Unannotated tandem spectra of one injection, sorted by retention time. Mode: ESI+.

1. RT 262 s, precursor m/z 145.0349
122.0194 / 100
97.0080 / 28
78.9976 / 17
60.9871 / 13
93.0370 / 8
75.0266 / 8
121.9663 / 5
62.9297 / 5
104.0090 / 3
99.0036 / 3

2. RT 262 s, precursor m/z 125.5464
84.9602 / 100
56.9654 / 18
102.9706 / 13
88.0115 / 10
87.0268 / 9
100.0247 / 7
120.9808 / 6
77.0298 / 4
114.0389 / 4
71.9525 / 4
118.0350 / 3

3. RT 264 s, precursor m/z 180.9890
111.9686 / 100
97.0080 / 42
70.9424 / 38
54.9475 / 37
129.9789 / 36
56.9654 / 29
98.9757 / 23
157.9736 / 18
139.9632 / 16
116.9861 / 14
88.9528 / 13
116.9722 / 12
139.0345 / 12
78.9975 / 10
140.0341 / 9
84.9601 / 9
140.0296 / 6
135.0327 / 6

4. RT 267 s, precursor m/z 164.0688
122.0194 / 100
97.0080 / 15
100.0247 / 11
78.9976 / 9
60.9871 / 8
118.0351 / 5
99.0037 / 4
104.0090 / 3

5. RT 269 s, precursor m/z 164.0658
122.0195 / 100
97.0081 / 18
100.0248 / 12
78.9976 / 9
60.9871 / 7
99.0037 / 4
118.0351 / 4
143.0189 / 4
119.0192 / 4
155.0189 / 4
161.0295 / 3
101.0088 / 3
104.0089 / 2
82.0143 / 2

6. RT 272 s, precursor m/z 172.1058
126.1011 / 100
98.9758 / 52
109.0747 / 21
116.9861 / 20
158.9964 / 19
56.9655 / 15
128.0231 / 9
149.0465 / 7
152.9859 / 6
119.0179 / 6
140.0412 / 5
128.9860 / 4
134.9965 / 4
172.1063 / 4
99.0904 / 3
110.9755 / 3
110.0127 / 3
85.0749 / 2

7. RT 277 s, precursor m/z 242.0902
176.9805 / 100
113.9639 / 95
141.9586 / 57
159.9691 / 56
131.9743 / 27
56.9428 / 23
72.9377 / 22
194.9911 / 17
199.9964 / 15
98.9757 / 14
90.9481 / 12
55.9350 / 11
158.9699 / 9
56.9654 / 9
185.9847 / 8
174.9847 / 8
128.9507 / 7
97.9692 / 7

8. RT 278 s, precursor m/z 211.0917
99.0036 / 100
165.0738 / 57
147.0633 / 54
126.9982 / 26
105.0035 / 25
128.0193 / 22
97.0080 / 20
86.9931 / 16
147.0502 / 11
119.0686 / 10
92.0580 / 10
146.0600 / 8
78.9975 / 8
84.9601 / 7
68.9826 / 7
104.0578 / 7
91.0546 / 6
100.0246 / 6

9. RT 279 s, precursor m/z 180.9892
111.9686 / 100
97.0080 / 67
56.9654 / 55
98.9757 / 48
129.9790 / 44
70.9424 / 39
54.9476 / 36
116.9861 / 32
139.0346 / 26
157.9737 / 21
60.0450 / 20
139.9633 / 17
88.9529 / 16
116.9721 / 16
135.0330 / 13
78.9976 / 12
134.9965 / 12
99.0038 / 11

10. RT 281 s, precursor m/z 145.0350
122.0194 / 100
97.0080 / 34
78.9976 / 14
93.0370 / 12
60.9871 / 10
121.9663 / 9
62.9297 / 7
75.0266 / 5
99.0036 / 4
145.0352 / 2
84.9602 / 2

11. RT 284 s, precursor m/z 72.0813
72.0814 / 100
55.0549 / 48
57.0580 / 17
53.0392 / 1
56.0501 / 1

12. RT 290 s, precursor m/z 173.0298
122.0194 / 100
150.0141 / 92
99.0036 / 55
127.1043 / 34
126.1010 / 20
132.0036 / 18
90.9037 / 16
97.0080 / 14
78.9976 / 10
110.0780 / 10
60.9871 / 9
149.9402 / 9
80.9932 / 8
127.0984 / 6
131.9742 / 6
109.0746 / 5
104.0090 / 4
131.9296 / 4

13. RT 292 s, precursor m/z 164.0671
122.0194 / 100
100.0247 / 33
97.0080 / 16
118.0351 / 14
78.9976 / 8
60.9871 / 7
82.0143 / 5
99.0037 / 4
104.0088 / 3
145.0351 / 3
141.0508 / 2

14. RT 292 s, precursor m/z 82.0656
53.0029 / 100
71.0297 / 19
82.0658 / 11
53.9982 / 8
67.9899 / 7
62.0245 / 6
72.0415 / 4
55.0549 / 3

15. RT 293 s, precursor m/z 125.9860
84.9602 / 100
109.0746 / 51
56.9654 / 19
102.9706 / 16
97.0747 / 8
99.0904 / 7
84.0561 / 7
85.0513 / 6
120.9808 / 5
108.0446 / 5
68.0500 / 4
80.0500 / 3
71.9524 / 3
100.0663 / 3
99.0630 / 2
70.0657 / 2

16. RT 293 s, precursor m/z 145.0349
122.0194 / 100
97.0080 / 30
78.9976 / 18
60.9871 / 12
121.9663 / 9
62.9297 / 6
93.0370 / 5
75.0266 / 3
104.0089 / 3
145.0351 / 2
99.0037 / 2

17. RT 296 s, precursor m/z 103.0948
100.0247 / 100
80.0349 / 59
60.0450 / 52
82.0143 / 39
71.0297 / 32
61.0402 / 19
58.9614 / 9
101.0255 / 7
56.9654 / 6
54.0062 / 4
58.9984 / 2
103.0948 / 2
86.0607 / 2

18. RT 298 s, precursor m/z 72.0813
72.0814 / 100
55.0549 / 48
57.0580 / 17
53.0392 / 1
56.0502 / 1

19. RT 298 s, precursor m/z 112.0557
89.0024 / 100
98.0076 / 23
70.0657 / 23
80.0350 / 12
89.0401 / 11
70.9424 / 8
56.9655 / 6
100.0247 / 6
59.9308 / 5
112.0589 / 4
84.0448 / 4
84.0812 / 4
69.0453 / 4
79.9972 / 3
71.0608 / 3
84.0561 / 3
88.9528 / 3
97.0630 / 2

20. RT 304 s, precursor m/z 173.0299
122.0194 / 100
150.0141 / 92
99.0036 / 51
132.0036 / 20
97.0080 / 15
78.9976 / 9
90.9036 / 9
60.9871 / 7
80.9932 / 6
149.9402 / 5
104.0089 / 4
131.9742 / 4
173.0301 / 3
145.0350 / 3

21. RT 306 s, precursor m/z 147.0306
124.0150 / 100
97.0080 / 18
56.0583 / 14
78.9976 / 13
123.9645 / 11
60.9871 / 11
142.0253 / 11
64.9279 / 10
55.0549 / 10
61.0113 / 9
83.0690 / 8
65.0062 / 7
147.0307 / 6
122.0193 / 5
62.0147 / 4
99.0638 / 4
88.0301 / 4
99.0037 / 3

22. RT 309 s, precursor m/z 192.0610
128.0194 / 100
100.0247 / 41
105.0036 / 31
86.9932 / 29
68.9828 / 19
146.0297 / 15
82.0143 / 13
146.0600 / 13
118.0351 / 10
110.0091 / 9
99.0036 / 7
123.9643 / 7
151.0353 / 5
169.0346 / 5
105.0701 / 5
150.0142 / 4
123.0140 / 4
133.0647 / 3

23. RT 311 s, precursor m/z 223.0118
176.9804 / 100
199.9964 / 38
146.0599 / 27
194.9910 / 15
158.9698 / 10
174.9848 / 9
133.0522 / 8
190.0319 / 5
118.0654 / 5
189.0239 / 4
181.9856 / 4
171.0550 / 3
172.0629 / 3
149.0233 / 2

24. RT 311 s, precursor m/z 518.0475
56.9654 / 100
302.0729 / 91
244.0676 / 58
320.0835 / 49
98.9757 / 37
262.0781 / 17
116.9861 / 16
286.0781 / 14
84.9602 / 13
228.0364 / 12
88.9374 / 11
118.9476 / 11
294.0502 / 9
102.9527 / 8
97.9679 / 6
276.0398 / 6
198.0800 / 6
134.9789 / 5

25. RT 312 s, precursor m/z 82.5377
71.0297 / 100
62.0244 / 22
56.0501 / 15
80.0348 / 4
53.0029 / 4
55.0549 / 3

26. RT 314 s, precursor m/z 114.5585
71.0297 / 100
62.0243 / 17
67.0297 / 14
80.0349 / 9
72.9377 / 6
100.0247 / 5
69.0705 / 4
55.0549 / 3
50.9266 / 3
96.0811 / 3
72.0450 / 3
79.0549 / 3
58.9111 / 3

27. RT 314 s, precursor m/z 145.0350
122.0195 / 100
97.0080 / 20
78.9976 / 17
60.9871 / 15
121.9663 / 8
62.9297 / 7
75.0266 / 4
93.0371 / 3
104.0089 / 2
145.0352 / 2
99.0037 / 2
80.9932 / 2

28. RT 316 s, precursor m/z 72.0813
72.0814 / 100
55.0549 / 47
57.0580 / 16
53.0393 / 1
56.0501 / 1

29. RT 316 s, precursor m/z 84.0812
56.0502 / 100
84.0812 / 52
53.0028 / 26
54.0521 / 21

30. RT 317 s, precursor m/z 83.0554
56.0501 / 100
61.4486 / 19
79.3986 / 17
67.1892 / 17
75.9748 / 17
59.6389 / 16
52.8407 / 15
72.7970 / 14

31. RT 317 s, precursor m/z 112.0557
89.0024 / 100
70.0657 / 28
89.0402 / 28
98.0076 / 24
80.0349 / 21
100.0247 / 12
70.9424 / 10
79.9972 / 7
56.9654 / 6
59.9308 / 6
58.9614 / 5
84.0812 / 5
84.0449 / 4
56.0501 / 3
67.0549 / 3
96.0001 / 3
84.0560 / 3
63.8940 / 3

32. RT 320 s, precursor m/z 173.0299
122.0194 / 100
150.0142 / 86
99.0037 / 44
132.0036 / 19
60.9871 / 10
80.9932 / 9
97.0080 / 9
78.9975 / 8
104.0090 / 7
90.9037 / 6
149.9403 / 3
173.0300 / 2
131.9299 / 2
145.0351 / 2

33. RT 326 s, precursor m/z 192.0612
128.0193 / 100
100.0247 / 36
105.0035 / 29
86.9932 / 28
68.9827 / 18
146.0298 / 14
82.0143 / 12
110.0089 / 9
118.0352 / 8
151.0351 / 7
169.0343 / 6
123.9645 / 4
123.0139 / 3
64.9278 / 3
86.0063 / 3
133.0647 / 2
151.0240 / 2

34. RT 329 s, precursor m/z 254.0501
163.0450 / 100
145.0345 / 94
231.0347 / 67
119.0191 / 36
58.9985 / 26
77.0089 / 19
137.0294 / 10
249.0453 / 9
168.0503 / 7
84.9603 / 6
127.0241 / 6
101.0087 / 6
186.0611 / 6
181.0557 / 5
254.0505 / 5
213.0241 / 4
163.0086 / 4
117.0400 / 4

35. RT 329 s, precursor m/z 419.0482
56.9654 / 100
161.0120 / 56
203.0225 / 55
98.9757 / 51
116.9860 / 44
247.0123 / 43
134.9965 / 31
143.0014 / 24
179.0225 / 24
221.0331 / 14
229.0016 / 13
149.0231 / 10
185.0120 / 5
265.0229 / 4
71.0861 / 4
184.0281 / 3
270.0284 / 3
226.0383 / 3

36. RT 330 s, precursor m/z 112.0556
89.0024 / 100
70.0657 / 25
89.0401 / 25
80.0348 / 21
98.0076 / 17
100.0246 / 9
70.9423 / 8
59.9308 / 6
79.9971 / 6
56.9654 / 5
67.0548 / 5
56.0500 / 4
60.0450 / 4
84.0448 / 3
84.0814 / 3
91.0363 / 3

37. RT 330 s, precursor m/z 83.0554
56.0501 / 100
53.0029 / 13
69.9695 / 6
50.9030 / 6
56.0830 / 6
65.0285 / 6

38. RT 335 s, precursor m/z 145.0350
122.0194 / 100
60.9871 / 20
78.9975 / 17
97.0080 / 17
121.9663 / 11
62.9297 / 8
104.0089 / 4
99.0036 / 3
93.0371 / 3
145.0350 / 3
75.0267 / 3
80.9932 / 2

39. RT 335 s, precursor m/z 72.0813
72.0813 / 100
55.0548 / 44
57.0579 / 16
56.0501 / 1
53.0392 / 1

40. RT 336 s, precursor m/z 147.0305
124.0150 / 100
97.0080 / 20
123.9645 / 12
78.9976 / 12
119.0686 / 11
56.0582 / 11
64.9278 / 10
142.0254 / 9
60.9871 / 8
55.0549 / 6
61.0112 / 5
147.0306 / 5
122.0193 / 5
88.0302 / 4
65.0062 / 4
92.0580 / 4
83.0690 / 4
102.0455 / 4

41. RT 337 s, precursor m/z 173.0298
122.0193 / 100
150.0141 / 91
99.0036 / 48
132.0036 / 19
97.0079 / 11
80.9932 / 11
78.9975 / 9
60.9871 / 9
104.0089 / 6
90.9036 / 5
149.9403 / 4
173.0300 / 3
145.0350 / 3
131.9743 / 3

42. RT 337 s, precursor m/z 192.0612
128.0193 / 100
100.0247 / 41
105.0035 / 33
86.9932 / 32
68.9827 / 20
146.0296 / 16
82.0143 / 14
110.0089 / 11
118.0347 / 8
123.9644 / 8
151.0350 / 7
90.0422 / 6
65.0392 / 5
169.0344 / 5
174.0377 / 4
66.0425 / 4
164.0420 / 4
105.0701 / 3

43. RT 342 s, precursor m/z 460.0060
98.9757 / 100
116.9861 / 39
56.9654 / 21
332.9616 / 20
262.0417 / 14
158.9964 / 12
134.9965 / 9
177.0068 / 8
228.0363 / 6
244.0312 / 5
253.0053 / 3
314.9514 / 3
110.9755 / 3
280.0528 / 2
174.9734 / 2
140.0018 / 2

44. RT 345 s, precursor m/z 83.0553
56.0501 / 100
67.0296 / 11
53.3006 / 9
76.4260 / 9
52.1097 / 7
62.4612 / 7
64.1853 / 6

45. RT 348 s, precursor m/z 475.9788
233.9704 / 100
234.9897 / 80
103.0580 / 78
201.9983 / 78
144.9581 / 69
148.9355 / 68
72.9377 / 68
396.0263 / 53
61.0113 / 51
132.9584 / 50
88.9148 / 46
90.9481 / 44
162.9689 / 39
158.9959 / 35
143.0189 / 34
158.9739 / 32
266.9617 / 31
150.9689 / 27

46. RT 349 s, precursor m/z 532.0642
56.9655 / 100
316.0887 / 89
258.0833 / 71
98.9758 / 30
334.0990 / 26
276.0938 / 15
88.9373 / 14
116.9861 / 13
118.9476 / 13
300.0937 / 12
242.0519 / 11
84.9602 / 10
102.9528 / 9
240.0726 / 9
224.0414 / 6
308.0655 / 6
120.9632 / 6
290.0540 / 5

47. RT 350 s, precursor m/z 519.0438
98.9757 / 100
116.9861 / 42
332.9616 / 28
56.9655 / 17
262.0419 / 13
158.9964 / 12
134.9966 / 10
228.0364 / 8
177.0070 / 7
314.9508 / 4
295.0885 / 4
460.0049 / 3
245.1058 / 3
244.0312 / 3
204.0362 / 3
219.0177 / 3
294.0857 / 3
263.1173 / 3

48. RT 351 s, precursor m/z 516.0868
292.0884 / 100
260.1163 / 90
242.1058 / 62
274.0904 / 61
196.1182 / 56
300.1112 / 51
436.1433 / 49
194.1026 / 34
240.1027 / 33
180.0869 / 27
318.1219 / 25
312.1113 / 23
256.0799 / 18
276.1115 / 15
274.0781 / 14
216.1444 / 14
316.0884 / 14
176.0920 / 9

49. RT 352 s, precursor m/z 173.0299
122.0194 / 100
150.0142 / 87
99.0037 / 46
132.0037 / 18
97.0080 / 13
78.9976 / 10
60.9871 / 8
80.9932 / 8
104.0090 / 5
173.0301 / 4
145.0352 / 3

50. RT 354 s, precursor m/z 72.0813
72.0814 / 100
55.0549 / 40
57.0580 / 14
53.0392 / 1
56.0501 / 1

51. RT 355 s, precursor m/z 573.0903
316.0886 / 100
56.9655 / 90
258.0833 / 53
334.0995 / 28
98.9757 / 27
116.9861 / 17
216.1156 / 16
242.0520 / 16
118.9475 / 16
276.0937 / 11
84.9602 / 10
300.0934 / 9
240.0725 / 9
102.9526 / 7
290.0551 / 7
88.9373 / 6
532.0647 / 6
194.0851 / 6

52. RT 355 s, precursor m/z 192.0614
128.0194 / 100
100.0247 / 39
105.0036 / 34
86.9932 / 29
68.9827 / 17
146.0298 / 15
82.0143 / 12
110.0089 / 11
118.0352 / 11
151.0353 / 10
169.0346 / 7
123.9645 / 7
123.0139 / 4
56.9655 / 3
64.9279 / 2

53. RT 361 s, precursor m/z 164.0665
100.0247 / 100
118.0351 / 42
82.0143 / 12
123.0405 / 8
141.0508 / 7
140.0298 / 4
136.0454 / 4
141.0330 / 3

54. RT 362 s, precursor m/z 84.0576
84.0561 / 100
56.0501 / 11
67.0296 / 1

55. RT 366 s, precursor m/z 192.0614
146.0600 / 100
128.0194 / 72
100.0247 / 27
105.0035 / 22
86.9932 / 16
128.0495 / 13
68.9827 / 11
146.0298 / 11
82.0143 / 7
151.0352 / 7
110.0089 / 7
132.0444 / 6
118.0350 / 6
174.0551 / 4
123.9646 / 3
147.0633 / 3
169.0347 / 3
123.0139 / 3

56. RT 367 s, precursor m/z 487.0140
130.0652 / 100
98.9758 / 35
342.9727 / 16
116.9862 / 15
56.9654 / 14
97.9376 / 7
332.9619 / 6
231.0438 / 4
289.0491 / 4
158.9965 / 4
305.0264 / 4
134.9966 / 4
103.0545 / 4
324.9616 / 2
213.0336 / 2
177.0070 / 2
219.0175 / 2
316.9842 / 2

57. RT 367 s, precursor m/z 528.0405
130.0652 / 100
98.9757 / 45
342.9724 / 21
116.9861 / 20
56.9654 / 15
332.9615 / 10
97.9376 / 8
305.0264 / 7
231.0438 / 5
158.9964 / 4
134.9965 / 4
213.0334 / 4
289.0493 / 4
324.9617 / 4
360.9832 / 4
103.0545 / 3
316.9842 / 3
219.0172 / 3

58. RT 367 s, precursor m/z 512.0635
130.0652 / 100
119.0191 / 13
143.0188 / 12
101.0087 / 8
158.9960 / 8
161.0293 / 6
316.9846 / 6
134.9961 / 6
116.9857 / 5
221.0503 / 3
282.9964 / 3
230.0656 / 3
206.0662 / 3
155.0186 / 3
177.0065 / 3
188.0554 / 3
301.0069 / 2
203.0400 / 2

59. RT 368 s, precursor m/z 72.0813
72.0814 / 100
55.0549 / 41
57.0580 / 14
53.0392 / 1
56.0501 / 1

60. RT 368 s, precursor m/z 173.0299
122.0194 / 100
150.0142 / 82
99.0037 / 47
173.0294 / 27
132.0037 / 18
97.0080 / 12
129.0574 / 8
78.9976 / 8
60.9871 / 8
80.9932 / 8
104.0089 / 4
145.0352 / 4
90.9037 / 3
56.9655 / 3
161.0469 / 3
133.0523 / 3
156.0680 / 3

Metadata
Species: Arabidopsis thaliana
Mass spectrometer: Q Exactive
Preparation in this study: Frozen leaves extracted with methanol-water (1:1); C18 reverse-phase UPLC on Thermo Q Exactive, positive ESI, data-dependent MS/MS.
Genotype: sulfotransferase 2a mutant
Method: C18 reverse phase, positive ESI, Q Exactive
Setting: far-red enriched light
Extract: methanol-water (1:1)
Material: leaves
Treatment: wounding
Time: 0 h after wounding
Title: Athaliana WT mutant 0-6h positive mode
